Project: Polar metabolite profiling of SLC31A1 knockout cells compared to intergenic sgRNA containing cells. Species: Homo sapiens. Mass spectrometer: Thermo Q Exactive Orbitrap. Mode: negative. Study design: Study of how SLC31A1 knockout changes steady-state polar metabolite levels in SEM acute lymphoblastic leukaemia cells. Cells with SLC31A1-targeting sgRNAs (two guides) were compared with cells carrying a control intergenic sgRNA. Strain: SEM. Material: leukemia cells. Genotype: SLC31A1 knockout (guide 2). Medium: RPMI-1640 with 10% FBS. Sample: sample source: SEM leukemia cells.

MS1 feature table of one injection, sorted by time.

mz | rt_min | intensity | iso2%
289.020 | 12.88 | 1.7e5 | -
116.983 | 12.90 | 1.5e6 | -
151.994 | 12.90 | 1.2e6 | -
154.996 | 12.90 | 6.4e5 | -
126.986 | 12.90 | 1.7e5 | -
345.047 | 12.90 | 1.7e5 | -
459.905 | 12.90 | 1.5e5 | -
233.155 | 12.90 | 1.3e5 | -
142.998 | 12.90 | 1.3e5 | -
87.045 | 12.90 | 1.0e5 | -
356.008 | 12.90 | 9.9e4 | -
197.915 | 12.92 | 5.6e5 | -
239.020 | 12.92 | 2.8e5 | -
333.046 | 12.92 | 2.6e5 | -
313.057 | 12.92 | 1.1e5 | -
201.986 | 12.92 | 1.1e5 | -
197.961 | 12.92 | 1.1e5 | -
445.062 | 12.92 | 9.8e4 | -
108.004 | 12.94 | 8.9e5 | -
219.015 | 12.94 | 4.1e5 | -
226.018 | 12.94 | 3.1e5 | -
154.049 | 12.94 | 2.3e5 | -
201.004 | 12.94 | 2.2e5 | -
214.985 | 12.94 | 1.1e5 | -
328.068 | 12.94 | 9.9e4 | -
343.031 | 12.96 | 2.4e5 | -
357.047 | 12.96 | 2.0e5 | -
197.908 | 12.96 | 1.6e5 | -
123.009 | 12.96 | 1.4e5 | -
221.030 | 12.96 | 9.7e4 | -
74.994 | 12.96 | 9.3e4 | -
128.035 | 12.98 | 9.9e5 | -
271.473 | 12.98 | 1.6e5 | -
154.009 | 12.98 | 1.1e5 | -
143.071 | 12.98 | 1.0e5 | -
124.003 | 12.98 | 9.8e4 | -
365.994 | 12.98 | 9.7e4 | -
427.940 | 12.98 | 9.1e4 | -
235.010 | 13.00 | 8.7e4 | -
521.983 | 13.02 | 9.1e5 | -
